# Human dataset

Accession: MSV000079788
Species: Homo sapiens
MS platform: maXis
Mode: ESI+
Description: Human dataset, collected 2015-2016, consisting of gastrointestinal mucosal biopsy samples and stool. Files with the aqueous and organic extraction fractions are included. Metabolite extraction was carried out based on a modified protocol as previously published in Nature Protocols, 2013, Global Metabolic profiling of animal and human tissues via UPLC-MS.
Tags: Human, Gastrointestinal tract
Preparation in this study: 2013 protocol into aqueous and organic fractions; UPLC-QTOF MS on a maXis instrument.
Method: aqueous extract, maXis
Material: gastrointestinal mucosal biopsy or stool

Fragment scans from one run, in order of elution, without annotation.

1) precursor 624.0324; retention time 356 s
"ProductMz","Relative intensity"
"331.9533","2"
"393.9692","3"
"415.9700","2"
"455.9868","3"
"475.9935","3"
"477.9879","5"
"540.0055","11"
"558.0155","5"
"622.0289","100"
"624.0323","2"

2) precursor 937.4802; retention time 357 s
"ProductMz","Relative intensity"
"110.0698","32"
"120.0790","38"
"129.1016","100"
"138.0533","44"
"155.0791","37"
"159.0881","27"
"187.0763","30"
"187.1433","47"
"200.1038","31"
"602.3303","29"

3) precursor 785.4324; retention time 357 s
"ProductMz","Relative intensity"
"110.0706","41"
"120.0791","91"
"129.1014","71"
"136.0750","57"
"159.0926","25"
"171.1467","23"
"199.1808","80"
"211.1428","27"
"227.1752","100"
"326.2432","69"

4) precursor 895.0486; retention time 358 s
"ProductMz","Relative intensity"
"103.0521","25"
"110.0695","39"
"120.0797","100"
"129.1016","100"
"136.0747","60"
"141.0627","30"
"148.0591","60"
"159.0910","26"
"249.1235","25"
"375.2050","25"

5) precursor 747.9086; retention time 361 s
"ProductMz","Relative intensity"
"102.0539","21"
"120.0795","100"
"129.1008","91"
"130.0656","27"
"136.0755","68"
"159.0900","75"
"201.0869","21"
"216.1004","22"
"226.1176","24"
"304.1288","21"

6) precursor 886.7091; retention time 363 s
"ProductMz","Relative intensity"
"120.0793","30"
"129.1006","56"
"136.0746","55"
"159.0924","42"
"199.1432","33"
"199.1785","73"
"213.0864","25"
"226.1535","26"
"227.1741","100"
"326.2445","63"

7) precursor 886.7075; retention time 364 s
"ProductMz","Relative intensity"
"120.0801","34"
"129.1015","53"
"136.0749","45"
"159.0909","29"
"199.1447","25"
"199.1797","33"
"200.1385","18"
"227.1744","100"
"284.1284","17"
"326.2431","39"

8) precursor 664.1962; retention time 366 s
"ProductMz","Relative intensity"
"129.1014","25"
"216.1455","12"
"244.0909","13"
"329.1461","12"
"622.0258","100"
"623.0368","17"
"631.1903","12"
"633.1758","21"
"634.1795","15"
"664.1962","30"

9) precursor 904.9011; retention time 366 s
"ProductMz","Relative intensity"
"102.0546","36"
"120.0788","73"
"129.1016","100"
"136.0738","37"
"159.0901","42"
"169.0950","35"
"200.1406","45"
"237.1321","26"
"259.0943","26"
"410.1718","28"

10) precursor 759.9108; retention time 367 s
"ProductMz","Relative intensity"
"110.0709","39"
"120.0797","68"
"129.1005","100"
"130.0658","30"
"136.0735","55"
"144.0745","32"
"159.0926","47"
"217.0804","26"
"249.1254","31"
"417.7094","27"

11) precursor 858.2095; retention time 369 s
"ProductMz","Relative intensity"
"110.0703","37"
"120.0796","79"
"129.1011","100"
"136.0749","62"
"155.0821","28"
"159.0920","34"
"215.1377","50"
"216.0998","28"
"243.1341","40"
"280.1390","41"

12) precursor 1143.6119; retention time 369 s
"ProductMz","Relative intensity"
"120.0786","31"
"129.0994","35"
"136.0755","54"
"215.1381","48"
"227.1039","23"
"233.1252","24"
"243.1332","100"
"261.1217","50"
"406.1920","35"
"999.5195","26"

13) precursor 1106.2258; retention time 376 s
"ProductMz","Relative intensity"
"129.1013","59"
"136.0752","38"
"199.1792","51"
"227.1751","100"
"228.1747","31"
"244.1678","26"
"326.2449","66"
"425.3131","49"
"540.2847","27"
"560.3747","26"

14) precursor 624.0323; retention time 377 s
"ProductMz","Relative intensity"
"393.9702","3"
"413.9756","2"
"415.9694","2"
"455.9854","2"
"475.9916","3"
"477.9879","5"
"540.0048","13"
"558.0154","4"
"622.0292","100"
"624.0333","3"

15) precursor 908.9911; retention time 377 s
"ProductMz","Relative intensity"
"110.0688","44"
"120.0802","57"
"129.1013","83"
"136.0737","100"
"169.1005","37"
"171.1105","48"
"183.1125","39"
"217.0853","35"
"245.0720","34"
"412.2207","38"

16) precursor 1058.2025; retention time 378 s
"ProductMz","Relative intensity"
"129.1020","70"
"136.0730","35"
"342.1652","59"
"411.1854","100"
"524.2702","60"
"525.2783","40"
"613.3206","35"
"728.3484","35"
"1015.5276","39"
"1016.0212","40"

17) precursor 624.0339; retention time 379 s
"ProductMz","Relative intensity"
"393.9700","3"
"413.9749","2"
"415.9716","3"
"455.9863","3"
"475.9927","3"
"477.9881","5"
"540.0045","13"
"558.0142","5"
"622.0297","100"
"624.0331","2"

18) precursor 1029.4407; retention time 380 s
"ProductMz","Relative intensity"
"120.0798","100"
"129.1014","20"
"159.0904","21"
"201.1049","36"
"229.1000","29"
"230.1109","21"
"270.1085","23"
"272.1042","21"
"341.1453","20"
"376.1689","38"

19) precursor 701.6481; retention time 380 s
"ProductMz","Relative intensity"
"110.0722","37"
"129.1040","63"
"136.0744","100"
"187.1420","56"
"207.1114","71"
"223.1542","54"
"225.0952","51"
"235.1093","35"
"304.1458","35"
"644.0018","40"

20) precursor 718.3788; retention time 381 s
"ProductMz","Relative intensity"
"110.0705","28"
"120.0800","78"
"129.1017","100"
"136.0757","21"
"141.1009","22"
"183.1134","21"
"187.1496","21"
"207.1141","21"
"330.1295","42"
"524.2540","20"

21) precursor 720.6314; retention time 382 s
"ProductMz","Relative intensity"
"110.0725","30"
"120.0812","62"
"129.1024","100"
"130.0858","26"
"136.0736","67"
"187.1069","29"
"215.1415","27"
"240.1323","28"
"330.1255","26"
"498.2521","26"

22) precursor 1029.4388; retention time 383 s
"ProductMz","Relative intensity"
"110.0709","25"
"120.0802","100"
"159.0908","32"
"186.1227","24"
"201.1026","36"
"213.0871","25"
"229.1001","67"
"272.1076","31"
"341.1434","32"
"376.1691","52"

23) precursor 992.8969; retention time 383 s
"ProductMz","Relative intensity"
"120.0792","90"
"129.1011","100"
"159.0908","39"
"201.1225","38"
"213.0858","32"
"215.1014","33"
"228.1676","35"
"233.1648","33"
"235.1079","31"
"244.0901","32"

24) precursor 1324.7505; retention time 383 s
"ProductMz","Relative intensity"
"120.0796","47"
"129.1011","100"
"130.1033","27"
"139.0866","28"
"159.0886","30"
"204.0880","25"
"226.1166","24"
"226.1598","26"
"244.0938","26"
"261.1598","28"

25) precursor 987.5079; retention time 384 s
"ProductMz","Relative intensity"
"110.0701","59"
"120.0800","100"
"129.1009","98"
"136.0736","84"
"159.0879","38"
"185.0906","38"
"187.1046","46"
"213.0887","46"
"226.1173","48"
"256.1388","41"

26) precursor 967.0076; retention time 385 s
"ProductMz","Relative intensity"
"120.0801","40"
"129.1014","35"
"136.0752","19"
"199.1815","21"
"227.1749","100"
"228.1774","21"
"326.2431","79"
"327.2475","20"
"425.3102","48"
"588.3750","19"

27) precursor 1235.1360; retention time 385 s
"ProductMz","Relative intensity"
"104.0518","44"
"110.0709","38"
"120.0803","88"
"199.0729","39"
"201.1048","100"
"204.0850","61"
"229.0987","98"
"341.1436","75"
"376.1674","75"
"489.2483","53"

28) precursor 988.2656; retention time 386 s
"ProductMz","Relative intensity"
"101.0689","26"
"120.0797","100"
"129.1019","75"
"136.0752","28"
"159.0909","37"
"213.0853","23"
"215.1367","22"
"240.1329","24"
"284.1223","21"
"330.1732","20"

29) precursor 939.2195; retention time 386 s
"ProductMz","Relative intensity"
"110.0708","27"
"120.0790","32"
"129.1021","55"
"136.0754","26"
"187.1432","100"
"197.1270","29"
"215.1382","63"
"216.1014","24"
"243.1318","33"
"360.1852","25"

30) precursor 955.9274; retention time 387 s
"ProductMz","Relative intensity"
"110.0690","43"
"120.0809","54"
"129.1016","100"
"130.0622","47"
"136.0757","68"
"138.0611","38"
"159.0894","67"
"186.1214","43"
"213.0865","44"
"237.1333","54"

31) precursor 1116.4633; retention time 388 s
"ProductMz","Relative intensity"
"120.0803","51"
"129.1014","100"
"230.1486","23"
"234.1082","26"
"237.1331","14"
"257.1963","13"
"323.1710","13"
"475.2888","14"
"603.3820","18"
"816.5336","14"

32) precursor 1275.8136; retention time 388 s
"ProductMz","Relative intensity"
"120.0802","89"
"129.1022","100"
"213.1580","30"
"230.1519","42"
"234.1082","33"
"323.1678","33"
"475.2839","28"
"603.3772","37"
"604.3849","31"
"702.4478","37"

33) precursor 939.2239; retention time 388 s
"ProductMz","Relative intensity"
"102.0533","49"
"120.0788","64"
"129.1013","84"
"136.0762","84"
"159.0912","45"
"173.1264","34"
"187.1449","100"
"209.0954","30"
"215.1382","41"
"330.1693","32"

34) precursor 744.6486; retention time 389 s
"ProductMz","Relative intensity"
"110.0691","31"
"120.0802","100"
"129.1011","81"
"130.0638","17"
"130.1045","17"
"136.0750","26"
"207.1124","16"
"213.0853","16"
"230.1449","15"
"235.1094","16"

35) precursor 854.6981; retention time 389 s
"ProductMz","Relative intensity"
"101.0724","23"
"102.0536","23"
"110.0703","46"
"120.0797","93"
"129.1018","100"
"136.0753","55"
"159.0909","27"
"186.1224","25"
"187.1437","24"
"201.1217","32"

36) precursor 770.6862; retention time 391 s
"ProductMz","Relative intensity"
"110.0704","59"
"120.0802","42"
"129.1014","100"
"130.0644","27"
"136.0751","94"
"159.0914","43"
"171.1119","22"
"183.1486","33"
"207.1125","21"
"249.1600","20"

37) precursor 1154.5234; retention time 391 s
"ProductMz","Relative intensity"
"120.0801","70"
"129.1010","100"
"159.0884","45"
"181.0943","24"
"201.1213","28"
"226.1175","25"
"229.1198","28"
"267.1698","29"
"284.1230","27"
"768.4374","32"

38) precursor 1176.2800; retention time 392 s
"ProductMz","Relative intensity"
"110.0703","66"
"120.0797","100"
"129.1011","96"
"136.0754","62"
"200.1034","45"
"226.1542","87"
"245.0777","52"
"284.1219","95"
"649.5938","43"
"804.4045","45"

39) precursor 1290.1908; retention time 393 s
"ProductMz","Relative intensity"
"110.0703","33"
"120.0799","93"
"129.1026","100"
"136.0749","87"
"143.1177","42"
"183.1476","32"
"284.1230","45"
"397.2099","37"
"684.8597","30"
"731.1475","41"

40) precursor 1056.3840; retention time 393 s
"ProductMz","Relative intensity"
"101.0677","45"
"110.0707","71"
"120.0814","55"
"129.1019","100"
"136.0756","58"
"159.0919","29"
"198.0904","27"
"204.0854","32"
"226.1172","37"
"274.0931","35"

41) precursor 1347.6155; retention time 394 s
"ProductMz","Relative intensity"
"120.0802","89"
"121.0818","42"
"129.1013","80"
"226.1178","51"
"226.1547","41"
"266.1581","45"
"284.1205","100"
"398.2137","41"
"631.8293","42"
"875.7859","51"

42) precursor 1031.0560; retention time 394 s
"ProductMz","Relative intensity"
"120.0818","80"
"129.1035","100"
"136.0763","34"
"198.0893","26"
"215.1424","29"
"216.1023","32"
"259.1107","28"
"403.1722","25"
"716.9592","23"
"823.5280","32"

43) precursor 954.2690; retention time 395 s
"ProductMz","Relative intensity"
"120.0816","100"
"129.1046","90"
"136.0777","24"
"186.1245","23"
"201.1260","37"
"215.1430","36"
"216.1005","35"
"216.1396","23"
"217.0901","31"
"227.1047","26"

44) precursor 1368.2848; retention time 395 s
"ProductMz","Relative intensity"
"103.0527","31"
"120.0832","73"
"129.1041","100"
"132.1027","42"
"136.0777","72"
"157.1335","33"
"191.1234","31"
"284.1274","60"
"656.8509","32"
"684.8737","35"

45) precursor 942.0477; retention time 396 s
"ProductMz","Relative intensity"
"120.0822","100"
"129.1040","63"
"215.1425","20"
"216.1007","29"
"242.1525","20"
"259.1113","32"
"716.4555","38"
"716.9533","27"
"823.5264","30"
"824.0258","29"

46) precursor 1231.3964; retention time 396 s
"ProductMz","Relative intensity"
"120.0828","100"
"129.1043","77"
"136.0775","94"
"189.1288","22"
"226.1603","24"
"249.1609","24"
"284.1292","48"
"649.8511","25"
"656.5970","22"
"685.1252","23"

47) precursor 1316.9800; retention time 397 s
"ProductMz","Relative intensity"
"110.0725","44"
"120.0824","97"
"129.1042","81"
"136.0776","77"
"143.1194","34"
"189.1247","73"
"226.1224","38"
"284.1269","100"
"656.8758","35"
"874.7960","37"

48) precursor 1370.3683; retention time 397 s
"ProductMz","Relative intensity"
"110.0725","31"
"120.0819","100"
"129.1037","71"
"136.0768","35"
"169.0995","29"
"189.1260","58"
"249.1669","36"
"284.1286","61"
"656.6149","32"
"684.8792","32"

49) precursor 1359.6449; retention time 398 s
"ProductMz","Relative intensity"
"120.0805","100"
"129.1018","47"
"132.1012","34"
"136.0746","63"
"171.1156","33"
"189.1236","84"
"284.1251","82"
"684.6074","33"
"684.8633","42"
"730.8999","48"

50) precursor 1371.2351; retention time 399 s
"ProductMz","Relative intensity"
"110.0711","31"
"120.0806","100"
"129.1020","43"
"136.0760","71"
"169.0977","28"
"189.1233","59"
"284.1252","42"
"285.1209","30"
"369.2165","27"
"649.5878","28"

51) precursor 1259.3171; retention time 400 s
"ProductMz","Relative intensity"
"110.0713","39"
"120.0797","100"
"129.1011","82"
"136.0744","47"
"143.1181","24"
"189.1211","26"
"284.1247","69"
"631.8246","27"
"649.5905","27"
"656.5941","25"

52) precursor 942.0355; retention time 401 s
"ProductMz","Relative intensity"
"120.0802","100"
"129.1015","68"
"187.0718","22"
"216.0968","32"
"259.1065","23"
"356.1445","19"
"716.4449","26"
"716.9427","21"
"823.5084","25"
"824.0110","30"

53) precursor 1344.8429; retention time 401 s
"ProductMz","Relative intensity"
"120.0804","88"
"129.1016","100"
"130.1045","26"
"136.0736","48"
"189.1223","60"
"201.1233","34"
"217.0846","33"
"284.1236","85"
"684.8638","30"
"685.1146","28"

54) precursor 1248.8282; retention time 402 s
"ProductMz","Relative intensity"
"110.0717","40"
"120.0803","100"
"129.1019","94"
"132.1010","40"
"136.0733","70"
"189.1235","73"
"191.1160","35"
"226.1170","38"
"284.1237","39"
"684.8658","29"

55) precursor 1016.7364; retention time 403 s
"ProductMz","Relative intensity"
"110.0712","99"
"120.0801","80"
"129.1024","100"
"185.1628","45"
"186.1243","46"
"237.1316","58"
"240.1321","48"
"273.1575","41"
"350.2206","43"
"451.2697","46"

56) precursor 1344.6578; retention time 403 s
"ProductMz","Relative intensity"
"110.0719","51"
"120.0803","99"
"129.1005","58"
"136.0757","100"
"152.0582","35"
"185.1696","40"
"189.1251","51"
"191.1195","39"
"284.1248","54"
"713.1274","36"

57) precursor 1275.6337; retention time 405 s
"ProductMz","Relative intensity"
"110.0720","54"
"120.0819","100"
"129.1047","74"
"136.0781","97"
"183.1148","51"
"189.1276","47"
"191.1217","55"
"200.1080","39"
"201.1280","37"
"284.1293","77"

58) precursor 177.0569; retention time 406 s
"ProductMz","Relative intensity"
"92.9022","4"
"93.0353","4"
"97.9694","4"
"121.0294","45"
"122.0426","4"
"130.9595","4"
"131.9258","4"
"135.9307","4"
"149.0251","100"
"150.0286","13"

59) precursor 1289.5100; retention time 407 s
"ProductMz","Relative intensity"
"110.0720","38"
"120.0816","100"
"129.1042","76"
"136.0773","74"
"183.1497","40"
"189.1259","34"
"191.1197","40"
"284.1285","59"
"656.3616","36"
"684.8646","34"

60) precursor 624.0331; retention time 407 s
"ProductMz","Relative intensity"
"331.9532","2"
"393.9698","3"
"413.9778","2"
"455.9861","3"
"475.9925","3"
"477.9885","5"
"540.0054","13"
"541.0082","2"
"558.0163","4"
"622.0305","100"

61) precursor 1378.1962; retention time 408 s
"ProductMz","Relative intensity"
"110.0726","18"
"120.0791","100"
"129.1021","35"
"136.0738","27"
"189.1219","26"
"201.1213","19"
"284.1222","43"
"656.5867","23"
"677.8558","18"
"913.1483","21"

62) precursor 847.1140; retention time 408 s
"ProductMz","Relative intensity"
"110.0709","77"
"120.0802","85"
"129.1019","100"
"136.0755","46"
"141.1020","25"
"157.0967","25"
"159.0879","46"
"199.1064","26"
"228.1339","27"
"237.1341","25"

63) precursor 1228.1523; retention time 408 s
"ProductMz","Relative intensity"
"110.0709","36"
"120.0818","89"
"129.1012","100"
"136.0752","92"
"152.0547","30"
"189.1212","27"
"191.1167","34"
"284.1221","40"
"631.8182","29"
"684.8588","29"

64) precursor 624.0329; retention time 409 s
"ProductMz","Relative intensity"
"393.9693","3"
"413.9767","3"
"415.9724","2"
"455.9863","3"
"475.9924","3"
"477.9887","5"
"540.0055","13"
"558.0164","5"
"622.0298","100"
"624.0309","3"

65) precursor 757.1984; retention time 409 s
"ProductMz","Relative intensity"
"110.0702","100"
"120.0798","50"
"129.1013","59"
"136.0749","47"
"157.1310","18"
"159.0879","26"
"171.1137","23"
"185.1636","20"
"209.1031","28"
"237.1340","42"

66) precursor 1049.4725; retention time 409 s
"ProductMz","Relative intensity"
"103.0551","34"
"120.0794","100"
"129.1011","87"
"173.1270","71"
"201.0689","34"
"217.1323","67"
"242.1492","33"
"244.0918","77"
"245.1276","44"
"272.1050","31"

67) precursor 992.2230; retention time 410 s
"ProductMz","Relative intensity"
"110.0707","80"
"120.0802","62"
"129.1016","64"
"136.0750","56"
"213.0889","43"
"229.0872","32"
"244.0919","100"
"284.1227","79"
"412.2224","34"
"500.2607","33"

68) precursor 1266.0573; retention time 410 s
"ProductMz","Relative intensity"
"110.0704","37"
"120.0795","95"
"129.1007","100"
"136.0738","80"
"189.1219","49"
"284.1247","77"
"631.8285","39"
"657.0992","47"
"730.8867","42"
"804.3871","41"

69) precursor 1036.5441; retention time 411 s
"ProductMz","Relative intensity"
"110.0705","51"
"120.0808","100"
"129.1023","59"
"136.0764","63"
"152.0583","30"
"171.1150","58"
"201.1225","31"
"229.1174","31"
"253.1192","30"
"412.2166","38"

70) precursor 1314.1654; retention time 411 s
"ProductMz","Relative intensity"
"110.0699","32"
"120.0793","100"
"129.1022","65"
"136.0742","46"
"152.0541","29"
"189.1210","31"
"240.1008","24"
"284.1224","25"
"649.5967","28"
"780.3854","25"

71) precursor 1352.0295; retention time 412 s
"ProductMz","Relative intensity"
"110.0716","58"
"112.0501","50"
"120.0791","100"
"129.1023","91"
"189.1226","73"
"200.1003","57"
"249.1614","51"
"284.1267","70"
"684.6071","55"
"684.8630","72"

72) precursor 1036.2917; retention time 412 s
"ProductMz","Relative intensity"
"120.0796","94"
"129.1016","81"
"136.0746","100"
"138.0569","56"
"159.0897","52"
"253.1166","42"
"359.1881","41"
"412.2172","86"
"430.2299","45"
"672.8229","52"

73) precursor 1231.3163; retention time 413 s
"ProductMz","Relative intensity"
"110.0707","19"
"120.0797","58"
"129.1010","100"
"136.0751","41"
"143.1181","18"
"189.1212","18"
"257.1222","18"
"656.8386","18"
"685.1060","21"
"713.8891","17"

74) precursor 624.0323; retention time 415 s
"ProductMz","Relative intensity"
"331.9527","2"
"393.9696","3"
"413.9755","2"
"455.9865","2"
"475.9936","4"
"477.9884","6"
"540.0065","13"
"558.0155","5"
"622.0295","100"
"624.0322","3"

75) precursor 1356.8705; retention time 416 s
"ProductMz","Relative intensity"
"110.0700","24"
"120.0804","100"
"129.1019","40"
"132.1021","25"
"136.0752","53"
"143.1162","33"
"204.0873","33"
"284.1236","51"
"649.8467","36"
"685.3539","26"

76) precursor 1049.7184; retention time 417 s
"ProductMz","Relative intensity"
"120.0809","71"
"129.1028","86"
"186.0823","61"
"189.0853","50"
"204.0844","55"
"229.0826","58"
"244.0920","100"
"274.0916","75"
"357.1717","54"
"366.1359","53"

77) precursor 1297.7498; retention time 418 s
"ProductMz","Relative intensity"
"120.0808","89"
"129.1019","100"
"136.0744","49"
"189.1229","100"
"213.1582","57"
"226.1539","47"
"244.0927","47"
"258.1093","48"
"284.1242","54"
"685.1221","47"

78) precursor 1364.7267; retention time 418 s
"ProductMz","Relative intensity"
"120.0798","97"
"129.1030","100"
"136.0737","91"
"185.1297","64"
"189.1185","60"
"203.0995","39"
"226.1189","38"
"249.1559","43"
"284.1214","55"
"685.3557","51"

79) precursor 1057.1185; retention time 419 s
"ProductMz","Relative intensity"
"102.0525","33"
"120.0797","100"
"129.1025","77"
"136.0759","80"
"199.1058","45"
"229.0835","35"
"244.0925","98"
"245.1306","37"
"357.1395","54"
"709.3364","33"

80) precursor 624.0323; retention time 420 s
"ProductMz","Relative intensity"
"393.9703","4"
"413.9773","2"
"415.9709","2"
"455.9869","3"
"475.9926","4"
"477.9877","5"
"540.0051","13"
"558.0162","5"
"622.0295","100"
"624.0311","2"

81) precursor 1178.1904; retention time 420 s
"ProductMz","Relative intensity"
"110.0710","25"
"120.0789","41"
"126.0540","24"
"129.1017","34"
"138.0556","30"
"167.0340","24"
"186.0763","56"
"204.0855","58"
"217.0828","30"
"274.0913","100"

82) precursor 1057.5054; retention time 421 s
"ProductMz","Relative intensity"
"120.0807","46"
"129.1011","37"
"133.0601","27"
"136.0768","26"
"229.0836","29"
"244.0906","100"
"287.1016","24"
"357.1377","34"
"357.1774","38"
"571.2651","23"

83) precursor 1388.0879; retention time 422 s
"ProductMz","Relative intensity"
"120.0805","67"
"129.1011","57"
"186.0770","31"
"189.1232","35"
"204.0846","46"
"217.0824","25"
"217.1344","27"
"256.0803","24"
"274.0920","100"
"292.1039","51"

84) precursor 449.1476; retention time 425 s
"ProductMz","Relative intensity"
"91.8852","13"
"105.0695","13"
"133.0643","55"
"151.0182","27"
"163.0190","19"
"207.7794","13"
"337.0227","100"
"338.0312","15"
"393.0807","95"
"414.3009","12"

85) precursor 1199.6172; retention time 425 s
"ProductMz","Relative intensity"
"120.0795","65"
"129.1012","37"
"136.0750","74"
"159.0750","82"
"159.0921","41"
"229.0802","52"
"244.0912","100"
"357.1383","52"
"357.1776","51"
"470.2237","72"

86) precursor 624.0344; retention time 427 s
"ProductMz","Relative intensity"
"331.9526","2"
"393.9690","3"
"413.9760","2"
"455.9863","3"
"475.9915","3"
"477.9889","6"
"540.0052","12"
"558.0157","5"
"622.0290","100"
"624.0317","3"

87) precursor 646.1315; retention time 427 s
"ProductMz","Relative intensity"
"110.0692","15"
"120.0784","12"
"136.0751","15"
"168.1038","16"
"213.7790","11"
"587.1129","28"
"588.1215","22"
"589.1202","16"
"644.0102","18"
"646.1315","100"

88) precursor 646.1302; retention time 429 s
"ProductMz","Relative intensity"
"101.1069","16"
"110.0706","13"
"129.1021","16"
"152.0567","12"
"177.1196","9"
"192.0768","10"
"496.2818","10"
"587.1170","47"
"588.1194","11"
"646.1287","100"

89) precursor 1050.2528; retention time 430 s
"ProductMz","Relative intensity"
"104.0516","42"
"110.0694","69"
"120.0788","64"
"129.1024","100"
"136.0757","78"
"159.0910","38"
"200.1398","38"
"227.1015","42"
"244.0925","57"
"380.1934","48"

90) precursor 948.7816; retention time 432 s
"ProductMz","Relative intensity"
"110.0687","30"
"120.0794","100"
"129.1006","94"
"136.0756","48"
"137.0766","29"
"159.0907","41"
"201.1202","53"
"212.1016","31"
"215.1352","50"
"243.1335","29"

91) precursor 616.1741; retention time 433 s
"ProductMz","Relative intensity"
"133.0882","4"
"498.1530","3"
"540.0023","3"
"543.1470","3"
"555.1635","3"
"557.1623","40"
"558.1637","24"
"614.1776","9"
"614.2816","4"
"616.1750","100"

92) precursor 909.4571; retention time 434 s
"ProductMz","Relative intensity"
"110.0697","57"
"120.0805","94"
"129.1009","100"
"136.0757","90"
"155.1195","46"
"157.1362","50"
"159.0906","54"
"169.1311","44"
"240.1385","53"
"339.1691","50"

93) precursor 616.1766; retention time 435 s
"ProductMz","Relative intensity"
"498.1486","3"
"543.1469","1"
"555.1677","3"
"556.1680","1"
"557.1628","36"
"558.1661","13"
"559.1660","3"
"598.1733","1"
"614.1808","6"
"616.1765","100"

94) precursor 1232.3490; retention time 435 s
"ProductMz","Relative intensity"
"110.0714","9"
"129.1014","13"
"136.0744","10"
"498.1405","10"
"571.1783","19"
"597.1611","10"
"615.1686","100"
"616.1737","68"
"617.1749","9"
"1232.3455","31"

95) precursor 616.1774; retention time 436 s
"ProductMz","Relative intensity"
"498.1494","3"
"499.1533","1"
"543.1451","1"
"555.1677","3"
"556.1696","1"
"557.1643","45"
"558.1668","13"
"559.1689","3"
"614.1797","6"
"616.1781","100"

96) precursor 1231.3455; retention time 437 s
"ProductMz","Relative intensity"
"498.1488","7"
"571.1775","25"
"572.1814","8"
"597.1592","5"
"613.1718","9"
"615.1683","100"
"616.1719","49"
"617.1761","13"
"1229.3451","6"
"1231.3461","33"

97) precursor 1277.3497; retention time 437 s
"ProductMz","Relative intensity"
"571.1765","22"
"613.1712","9"
"615.1680","100"
"616.1724","55"
"617.1749","15"
"1229.3494","6"
"1230.3517","9"
"1231.3461","41"
"1232.3466","39"
"1233.3507","15"

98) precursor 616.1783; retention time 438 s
"ProductMz","Relative intensity"
"498.1506","3"
"499.1532","1"
"543.1467","1"
"555.1665","3"
"556.1698","1"
"557.1646","46"
"558.1665","17"
"559.1691","3"
"614.1810","6"
"616.1787","100"

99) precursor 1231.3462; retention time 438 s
"ProductMz","Relative intensity"
"498.1480","5"
"571.1782","23"
"572.1810","9"
"597.1544","5"
"613.1724","7"
"615.1691","100"
"616.1725","57"
"617.1746","15"
"1229.3458","4"
"1231.3469","31"

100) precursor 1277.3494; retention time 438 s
"ProductMz","Relative intensity"
"498.1510","8"
"571.1783","23"
"572.1819","10"
"613.1754","7"
"615.1674","100"
"616.1728","65"
"617.1768","20"
"1231.3475","45"
"1232.3503","36"
"1233.3539","16"

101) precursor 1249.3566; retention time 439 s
"ProductMz","Relative intensity"
"129.1016","9"
"571.1757","23"
"614.1781","6"
"615.1673","75"
"616.1732","100"
"617.1771","34"
"1229.3541","7"
"1231.3474","41"
"1232.3483","25"
"1233.3490","16"

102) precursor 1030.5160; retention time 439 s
"ProductMz","Relative intensity"
"120.0809","55"
"129.1020","100"
"136.0747","68"
"157.0965","41"
"230.0749","43"
"245.0754","44"
"331.1243","49"
"358.1627","46"
"487.2123","44"
"616.1755","69"

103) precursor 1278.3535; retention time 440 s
"ProductMz","Relative intensity"
"498.1476","7"
"571.1777","22"
"572.1778","11"
"597.1600","8"
"615.1675","100"
"616.1723","48"
"617.1752","21"
"1231.3425","40"
"1232.3463","39"
"1233.3490","23"

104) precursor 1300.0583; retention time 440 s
"ProductMz","Relative intensity"
"120.0801","94"
"129.1024","61"
"136.0751","98"
"204.1326","63"
"522.1310","72"
"616.1732","100"
"617.1764","87"
"631.3412","64"
"794.4063","65"
"907.4825","63"

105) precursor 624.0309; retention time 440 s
"ProductMz","Relative intensity"
"393.9709","3"
"413.9762","2"
"415.9704","2"
"455.9869","3"
"475.9937","3"
"477.9881","5"
"540.0052","10"
"558.0173","4"
"622.0293","100"
"624.0330","3"

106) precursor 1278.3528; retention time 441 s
"ProductMz","Relative intensity"
"136.0728","10"
"571.1753","21"
"572.1748","13"
"613.1702","8"
"615.1673","100"
"616.1715","53"
"617.1768","18"
"1231.3424","35"
"1232.3517","30"
"1233.3608","14"

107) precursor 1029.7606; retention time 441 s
"ProductMz","Relative intensity"
"120.0802","68"
"129.1000","100"
"136.0742","67"
"187.1447","54"
"200.1032","60"
"212.1019","50"
"244.0915","55"
"326.1748","52"
"616.1749","76"
"617.1735","47"

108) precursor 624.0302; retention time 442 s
"ProductMz","Relative intensity"
"393.9692","4"
"413.9765","2"
"455.9867","3"
"475.9934","4"
"477.9878","5"
"540.0056","13"
"541.0115","2"
"558.0138","5"
"622.0291","100"
"624.0297","2"

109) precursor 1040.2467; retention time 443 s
"ProductMz","Relative intensity"
"120.0798","100"
"129.1015","56"
"136.0757","57"
"171.1131","41"
"235.0206","37"
"242.1502","35"
"315.1259","33"
"326.1691","41"
"616.1711","39"
"794.4006","47"

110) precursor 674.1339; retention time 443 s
"ProductMz","Relative intensity"
"129.1007","9"
"521.1347","12"
"522.1420","10"
"557.1606","15"
"614.1763","11"
"616.1760","100"
"617.1785","31"
"639.1638","7"
"656.1717","23"
"657.1677","11"

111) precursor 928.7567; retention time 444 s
"ProductMz","Relative intensity"
"110.0697","36"
"120.0795","100"
"121.0812","33"
"129.1020","81"
"136.0752","44"
"159.0905","39"
"183.1484","34"
"223.0188","60"
"616.1752","46"
"794.3973","30"

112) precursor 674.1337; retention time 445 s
"ProductMz","Relative intensity"
"129.0983","25"
"136.0735","12"
"155.1203","14"
"521.1429","25"
"557.1647","17"
"594.1609","16"
"616.1750","100"
"617.1749","41"
"618.1845","15"
"656.1705","18"

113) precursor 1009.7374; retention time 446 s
"ProductMz","Relative intensity"
"120.0801","100"
"129.1026","59"
"136.0742","78"
"183.1483","68"
"204.1330","47"
"244.0919","71"
"284.1971","54"
"315.1284","50"
"326.1701","58"
"794.3970","59"

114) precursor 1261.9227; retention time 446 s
"ProductMz","Relative intensity"
"120.0808","45"
"129.1007","52"
"136.0741","81"
"204.1335","62"
"314.1161","73"
"315.1259","53"
"326.1697","100"
"454.2296","54"
"794.4043","44"
"907.4833","56"

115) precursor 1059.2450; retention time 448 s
"ProductMz","Relative intensity"
"101.0711","53"
"120.0810","49"
"129.1008","100"
"200.1010","78"
"240.1344","55"
"244.0929","64"
"271.1403","92"
"652.0013","49"
"652.3345","55"
"676.3355","82"

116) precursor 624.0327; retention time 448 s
"ProductMz","Relative intensity"
"393.9687","4"
"413.9754","2"
"415.9723","2"
"455.9861","3"
"475.9910","3"
"477.9883","5"
"540.0053","12"
"558.0156","5"
"622.0289","100"
"624.0328","2"

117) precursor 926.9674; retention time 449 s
"ProductMz","Relative intensity"
"120.0790","41"
"129.1006","100"
"136.0743","51"
"155.0813","26"
"169.0963","27"
"200.1032","46"
"200.1423","29"
"244.0920","38"
"271.1378","22"
"652.3331","23"

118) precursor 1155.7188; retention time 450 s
"ProductMz","Relative intensity"
"120.0799","51"
"129.1013","100"
"136.0763","38"
"185.1285","32"
"204.1343","38"
"235.0194","38"
"244.0968","36"
"308.0946","46"
"315.1291","41"
"1020.5724","39"
